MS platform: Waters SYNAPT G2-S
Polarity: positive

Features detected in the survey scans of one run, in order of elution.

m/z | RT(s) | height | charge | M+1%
355.064 | 34 | 8.4e3 | - | -
393.209 | 34 | 4.0e3 | - | -
261.088 | 36 | 1.9e6 | - | -
299.044 | 36 | 4.5e5 | 1 | 9
280.092 | 36 | 1.8e5 | 1 | 8
221.018 | 36 | 1.1e5 | 1 | 6
191.040 | 36 | 1.0e5 | - | -
263.085 | 36 | 8.0e4 | - | -
540.172 | 36 | 3.0e4 | - | -
202.180 | 36 | 2.6e4 | - | -
315.017 | 36 | 1.2e4 | - | -
602.948 | 36 | 7.1e3 | - | -
239.106 | 38 | 8.1e5 | 1 | 9
309.127 | 38 | 1.9e4 | - | -
296.066 | 38 | 1.8e4 | - | -
191.077 | 38 | 1.6e4 | - | -
385.179 | 38 | 4.1e3 | - | -
177.088 | 40 | 8.0e4 | - | -
664.116 | 40 | 5.4e3 | - | -
526.360 | 40 | 4.6e3 | - | -
164.930 | 40 | 3.3e3 | - | -
365.136 | 43 | 1.6e5 | - | -
246.181 | 43 | 3.9e3 | - | -
267.156 | 43 | 3.2e3 | - | -
453.167 | 45 | 2.1e5 | - | -
263.146 | 45 | 1.1e4 | - | -
353.079 | 45 | 4.1e3 | - | -
365.277 | 47 | 2.3e4 | 1 | 27
240.232 | 47 | 1.3e4 | - | -
381.251 | 47 | 1.3e4 | - | -
583.376 | 47 | 1.2e4 | 2 | 72
375.321 | 47 | 1.1e4 | 1 | 27
393.304 | 47 | 4.8e3 | - | -
214.253 | 49 | 3.5e3 | - | -
288.290 | 51 | 3.3e5 | - | -
304.299 | 51 | 4.8e4 | - | -
996.601 | 51 | 1.0e4 | - | -
244.263 | 53 | 4.5e4 | - | -
408.308 | 53 | 4.1e3 | - | -
310.235 | 55 | 8.8e3 | - | -
